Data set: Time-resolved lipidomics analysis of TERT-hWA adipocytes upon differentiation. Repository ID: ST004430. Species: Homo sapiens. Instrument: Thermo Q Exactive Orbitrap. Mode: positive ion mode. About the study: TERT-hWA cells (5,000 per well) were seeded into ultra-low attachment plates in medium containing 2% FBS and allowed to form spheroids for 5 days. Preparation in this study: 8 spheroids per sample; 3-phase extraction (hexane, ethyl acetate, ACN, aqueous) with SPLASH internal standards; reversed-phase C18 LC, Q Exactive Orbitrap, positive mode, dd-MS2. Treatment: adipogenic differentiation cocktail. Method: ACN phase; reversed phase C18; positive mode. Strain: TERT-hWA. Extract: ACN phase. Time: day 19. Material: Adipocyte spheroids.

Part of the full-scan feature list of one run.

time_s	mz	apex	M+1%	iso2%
448	510.3565	6.8e4	-	-
448	777.8131	3.3e4	-	-
448	453.8615	3.1e4	-	-
448	283.2260	2.9e4	-	-
448	330.3008	2.5e4	-	-
451	548.4686	1.1e5	39	-
451	376.3791	6.3e4	-	-
451	752.7915	4.1e4	-	-
451	964.7862	3.6e4	-	-
451	974.8155	3.4e4	-	-
451	447.3803	3.1e4	-	-
451	295.1158	2.7e4	-	-
454	600.5207	5.2e4	-	-
454	571.3793	5.1e4	-	-
454	373.0699	4.3e4	-	-
454	774.5650	3.1e4	-	-
454	672.7787	2.9e4	-	-
454	421.8897	2.7e4	-	-
454	309.2839	2.6e4	-	-
456	614.8196	9.8e4	-	-
456	605.4763	9.1e4	-	-
456	472.4380	5.7e4	-	-
456	886.7698	3.7e4	-	-
456	408.9191	3.5e4	-	-
456	606.7880	3.3e4	-	-
456	469.3648	2.8e4	-	-
459	478.8446	1.3e5	-	-
459	776.8079	4.4e4	-	-
459	411.1727	3.3e4	-	-
459	492.8856	3.2e4	-	-
459	328.2484	2.7e4	-	-
462	546.8321	1.1e5	-	-
462	310.9134	4.1e4	-	-
462	489.8767	3.0e4	-	-
462	495.8344	2.8e4	-	-
462	265.1799	2.6e4	-	-
464	778.5396	1.2e5	52	-
464	427.8472	2.9e4	-	-
467	437.8757	8.2e4	-	-
467	828.8111	8.0e4	-	-
467	534.4529	6.8e4	-	-
467	641.8384	5.5e4	-	-
467	307.1903	4.4e4	-	-
467	702.5375	3.4e4	-	-
467	482.2884	3.1e4	-	-
467	344.2073	2.9e4	-	-
467	379.2528	2.7e4	-	-
467	820.7798	2.7e4	-	-
470	369.8883	7.6e4	-	-
470	838.8396	7.5e4	-	-
470	728.5236	6.6e4	-	-
470	764.5450	5.6e4	-	-
470	281.1653	3.2e4	-	-
472	499.3193	1.4e5	34	-
472	293.1733	4.7e4	-	-
472	286.2745	4.0e4	-	-
472	762.8210	4.0e4	-	-
472	352.2484	3.6e4	-	-
472	283.1906	3.5e4	-	-
472	431.2383	3.2e4	-	-
472	309.1315	2.6e4	-	-
472	368.8721	2.5e4	-	-
475	426.3669	1.1e5	-	-
475	463.3195	8.7e4	-	-
475	377.3270	3.3e4	-	-
475	311.1845	3.0e4	-	-
475	298.3473	2.4e4	-	-
478	853.4828	1.6e5	49	-
478	575.5045	1.2e5	-	-
478	589.3900	1.1e5	-	-
478	857.5165	9.6e4	-	-
478	835.5346	8.7e4	-	-
478	879.4992	6.4e4	-	-
478	448.4369	4.4e4	-	-
478	546.3437	3.2e4	-	-
478	381.3416	2.4e4	-	-
480	618.4507	8.7e4	-	-
483	902.5770	1.1e5	-	-
483	881.5160	7.6e4	-	-
486	662.5134	3.7e4	-	-
486	327.1785	3.5e4	-	-
486	400.2335	2.8e4	-	-
486	323.1908	2.7e4	-	-
488	332.9160	4.3e4	-	-
488	787.8425	2.4e4	-	-
491	804.5548	1.9e5	44	-
491	537.3565	1.1e5	-	-
491	283.1156	3.2e4	-	-
494	756.4800	1.6e5	42	-
494	778.4618	1.0e5	-	-
494	760.5139	7.0e4	-	-
494	800.4437	5.2e4	-	-
496	686.1834	1.6e5	60	53
496	738.5304	5.9e4	-	-
496	784.5143	4.8e4	-	-
496	284.2224	2.5e4	-	-
499	393.3396	4.6e4	-	-
499	483.2916	4.6e4	-	-
502	654.2481	1.8e5	49	34
502	445.3357	4.7e4	-	-
502	295.1521	4.2e4	-	-
502	292.2123	3.3e4	-	-
504	475.3791	5.4e4	-	-
504	497.3612	4.6e4	-	-
507	276.2174	4.0e4	-	-
507	300.2538	4.0e4	-	-
510	830.5770	9.2e4	-	-
510	719.8550	3.8e4	-	-
510	755.5425	3.7e4	-	-
510	697.5263	2.9e4	-	-
510	265.1427	2.8e4	-	-
512	576.4664	1.5e5	-	-
512	299.1471	4.9e4	-	-
512	906.8273	4.9e4	-	-
512	709.8260	4.2e4	-	-
512	701.4325	3.6e4	-	-
512	308.2073	2.9e4	-	-
512	288.2537	2.8e4	-	-
515	322.1865	1.9e5	-	-
515	724.5078	1.0e5	49	-
515	679.4500	6.3e4	-	-
515	569.3856	5.7e4	-	-
515	696.4761	5.0e4	-	-
515	352.1032	3.8e4	-	-
515	810.4802	3.6e4	-	-
515	886.7693	3.5e4	-	-
515	381.1891	3.5e4	-	-
515	330.2641	3.1e4	-	-
515	317.8860	2.7e4	-	-
518	257.0998	3.1e4	-	-
518	259.1525	2.7e4	-	-
521	888.4959	5.6e4	-	-
521	704.5872	4.0e4	-	-
521	406.2445	3.6e4	-	-
521	278.2694	3.4e4	-	-
521	332.2434	3.0e4	-	-
521	252.1809	3.0e4	-	-
523	732.4565	1.7e5	-	-
523	794.4922	1.2e5	47	-
523	806.5705	1.2e5	53	-
523	874.5578	1.0e5	52	-
523	821.5113	1.0e5	-	-
523	800.4433	7.5e4	-	-
523	768.4948	7.5e4	-	-
523	304.2123	5.1e4	-	-
523	868.4310	4.9e4	-	-
523	404.4102	4.8e4	-	-
523	306.1916	4.6e4	-	-
523	404.2650	4.0e4	-	-
523	541.4512	3.3e4	-	-
523	316.1757	3.1e4	-	-
526	854.5133	1.5e5	53	-
526	787.6198	1.1e5	-	-
526	922.5006	1.1e5	-	-
526	738.5069	9.7e4	-	-
526	569.5418	8.5e4	-	-
526	990.4885	7.5e4	-	-
526	633.5074	7.3e4	-	-
526	844.4838	5.8e4	-	-
526	777.5384	5.7e4	-	-
526	313.1623	5.5e4	-	-
526	615.4881	3.7e4	-	-
526	294.1918	3.4e4	-	-
526	311.1846	2.7e4	-	-
529	778.5375	5.3e4	-	-
529	302.2329	3.7e4	-	-
529	339.1419	3.5e4	-	-
529	280.2484	3.1e4	-	-
531	329.1576	5.2e4	-	-
531	330.1914	2.9e4	-	-
534	792.5765	1.1e5	47	-
534	878.5757	8.6e4	-	-
534	481.4737	6.6e4	-	-
534	276.1810	3.9e4	-	-
534	526.5316	3.6e4	-	-
534	392.2656	3.3e4	-	-
534	334.2953	3.0e4	-	-
537	440.8699	3.5e4	-	-
537	309.2837	2.8e4	-	-
539	499.9054	5.5e4	-	-
539	409.2724	4.1e4	-	-
539	281.1653	2.9e4	-	-
542	380.2801	4.1e4	-	-
542	356.9102	3.1e4	-	-
542	260.1940	2.8e4	-	-
545	885.5479	5.5e4	-	-
545	499.2896	5.1e4	-	-
545	793.5412	4.2e4	-	-
545	803.5434	3.7e4	-	-
545	886.7703	3.0e4	-	-
547	949.5019	1.1e5	-	-
547	285.1312	4.9e4	-	-
547	295.1156	3.5e4	-	-
550	372.8824	2.9e4	-	-
550	265.1432	2.7e4	-	-
553	402.8251	3.2e4	-	-
553	692.5237	3.2e4	-	-
553	309.1313	3.2e4	-	-
553	374.2543	2.8e4	-	-
555	904.5923	1.4e5	59	-
555	688.5250	5.5e4	-	-
555	698.7929	4.2e4	-	-
555	629.3725	4.2e4	-	-
555	348.8256	3.3e4	-	-
555	276.8789	3.2e4	-	-
555	484.8013	2.8e4	-	-
558	896.7985	5.6e4	-	-
558	752.7917	3.6e4	-	-
558	265.1802	2.8e4	-	-
558	476.9060	2.7e4	-	-
558	330.3006	2.5e4	-	-
561	702.8646	1.7e5	-	-
561	515.8926	9.5e4	-	-
561	745.5585	6.2e4	46	-
561	694.8333	5.5e4	-	-
561	391.1078	5.2e4	-	-
561	325.1628	5.1e4	-	-
561	533.4187	5.1e4	-	-
561	788.5448	4.7e4	-	-
561	390.2493	4.3e4	-	-
561	514.8764	3.8e4	-	-
561	408.9188	3.4e4	-	-
563	646.4820	1.2e5	40	-
563	766.5620	7.4e4	-	-
563	818.7826	4.7e4	-	-
563	719.5716	4.3e4	-	-
563	673.5015	4.2e4	-	-
563	337.2350	3.7e4	-	-
563	320.2434	3.5e4	-	-
563	310.9132	3.5e4	-	-
563	820.7794	3.2e4	-	-
563	414.3132	3.2e4	-	-
563	766.7798	3.1e4	-	-
563	326.2541	3.1e4	-	-
563	377.3269	3.1e4	-	-
566	554.4792	1.6e5	-	-
566	760.2019	7.3e4	-	-
566	575.4085	7.1e4	-	-
566	761.2028	6.1e4	60	-
566	715.5116	5.0e4	-	-
566	267.1586	4.4e4	-	-
566	336.2384	3.5e4	-	-
566	421.8893	3.1e4	-	-
566	468.8156	3.0e4	-	-
566	536.8036	2.7e4	-	-
569	383.2221	1.8e5	-	-
569	784.5115	1.6e5	37	-
569	592.4585	1.6e5	-	-
569	832.5864	1.3e5	60	-
569	757.4452	1.3e5	-	-
569	572.4893	1.1e5	-	-
569	806.4931	8.2e4	-	-
569	565.3880	7.3e4	-	-
569	735.4638	6.5e4	-	-
569	714.5437	6.2e4	-	-
569	828.4752	5.0e4	-	-
569	762.8213	4.9e4	-	-
569	719.8550	4.0e4	-	-
569	468.8912	3.8e4	-	-
571	349.0605	4.2e4	-	-
571	666.6046	4.0e4	-	-
571	252.9976	3.6e4	-	-
571	964.7866	3.5e4	-	-
571	276.1811	3.4e4	-	-
574	692.8359	1.6e5	-	-
574	583.8801	7.6e4	-	-
574	283.1525	4.2e4	-	-
574	360.8511	3.7e4	-	-
574	844.7945	3.0e4	-	-
574	259.1525	2.8e4	-	-
577	351.0998	1.6e5	21	-
577	770.8521	1.2e5	-	-
577	760.8232	1.1e5	-	-
577	672.4970	9.7e4	-	-
577	558.8578	8.6e4	-	-
577	690.5430	7.5e4	-	-
577	264.9287	6.1e4	-	-
577	640.5883	6.0e4	-	-
577	750.7947	5.5e4	-	-
577	651.8677	5.1e4	-	-
577	350.9876	4.9e4	-	-
577	327.1419	4.4e4	-	-
577	258.1704	4.3e4	-	-
577	323.1470	4.3e4	-	-
577	385.1843	3.5e4	-	-
579	261.1103	6.0e4	-	-
579	311.1470	5.9e4	-	-
579	341.1577	5.1e4	-	-
579	348.9906	5.0e4	-	-
579	327.1784	3.9e4	-	-
579	400.9035	3.5e4	-	-
579	253.1426	3.4e4	-	-
579	312.2303	3.4e4	-	-
579	717.5621	2.8e4	-	-
582	331.2233	4.3e4	-	-
585	702.5416	1.1e5	-	-
587	714.5076	1.7e5	-	-
587	964.5894	7.9e4	-	-
587	818.5877	6.3e4	-	-
587	748.5286	5.4e4	-	-
587	288.9556	4.3e4	-	-
587	259.2056	3.4e4	-	-
590	732.3283	1.2e5	145	-
590	738.5778	1.1e5	-	-
590	290.1964	7.4e4	-	-
590	916.5232	6.8e4	-	-
590	276.1195	4.8e4	-	-
593	746.5928	1.8e5	89	-
593	834.6009	1.6e5	53	-
593	896.6056	1.0e5	65	-
593	1123.8551	8.9e4	-	-
593	1094.4714	8.7e4	-	-
593	729.5587	7.6e4	-	-
593	731.9174	5.7e4	-	-
593	360.2383	4.5e4	-	-
596	740.0435	1.8e5	131	-
596	1026.4849	1.7e5	55	-
596	1120.3093	1.6e5	145	-
596	742.0295	1.1e5	-	-
596	825.5676	1.0e5	-	-
596	948.4676	8.0e4	-	-
596	1016.4549	7.4e4	-	-
596	1133.8181	6.7e4	-	-
596	281.1651	4.6e4	-	-
598	830.5661	1.7e5	43	-
598	880.4821	1.6e5	49	-
598	852.5027	1.2e5	-	-
598	823.0251	1.2e5	-	-
598	874.4873	1.1e5	-	-
598	856.5160	8.5e4	116	-
598	780.0450	8.4e4	-	-
598	1154.3005	8.2e4	-	-
598	376.2334	6.2e4	-	-
598	271.1532	4.1e4	-	-
598	560.4224	3.9e4	-	-
601	760.4843	1.6e5	-	-
601	729.5927	1.4e5	-	-
601	828.4719	8.9e4	-	-
601	896.4611	7.4e4	-	-
601	792.5502	7.1e4	-	-
601	709.5492	6.5e4	-	-
601	664.4928	6.2e4	-	-
601	872.5375	6.1e4	-	-
601	762.5802	6.0e4	-	-
601	352.2336	5.6e4	-	-
601	295.2268	4.2e4	-	-
604	744.5041	1.9e5	127	-
604	660.4982	1.1e5	-	-
604	796.5239	7.9e4	-	-
604	389.3459	3.9e4	-	-
606	870.4445	1.8e5	54	-
606	906.6055	1.5e5	-	-
606	784.4862	1.5e5	-	-
606	549.4883	1.4e5	-	-
606	938.4316	1.2e5	56	-
606	1006.4208	1.0e5	-	-
606	705.5269	8.5e4	-	-
606	792.4276	7.8e4	-	-
606	860.4167	7.4e4	-	-
606	318.2280	6.6e4	-	-
606	832.4406	6.1e4	-	-
606	627.2182	5.8e4	-	-
606	316.1752	5.2e4	-	-
606	251.1642	5.1e4	-	-
609	722.5570	1.4e5	-	-
609	700.5720	1.1e5	-	-
609	267.1204	5.4e4	-	-
609	517.4266	4.9e4	-	-
609	544.4580	4.7e4	-	-
609	325.1624	4.6e4	-	-
609	310.2230	4.2e4	-	-
612	998.2894	1.7e5	97	83
612	299.1470	5.2e4	-	-
612	373.1394	4.9e4	-	-
612	342.3004	4.9e4	-	-
612	326.2691	4.7e4	-	-
612	276.1808	3.8e4	-	-
615	311.1468	6.0e4	-	-
615	313.2359	5.1e4	-	-
615	341.1574	5.0e4	-	-
615	583.8809	4.5e4	-	-
615	573.8506	4.3e4	-	-
615	269.0745	4.1e4	-	-
615	253.1432	4.0e4	-	-
617	334.2228	6.5e4	-	-
617	548.8294	6.0e4	-	-
617	828.8108	5.4e4	-	-
617	494.8298	4.8e4	-	-
617	360.3109	4.3e4	-	-
617	359.2540	4.3e4	-	-
617	300.2536	4.2e4	-	-
617	626.8464	4.0e4	-	-
617	284.1863	4.0e4	-	-
617	312.2531	3.8e4	-	-
620	378.3584	6.2e4	-	-
620	327.1416	5.6e4	-	-
620	316.2123	5.5e4	-	-
620	572.8465	5.2e4	-	-
620	682.8055	5.1e4	-	-
620	344.8659	5.1e4	-	-
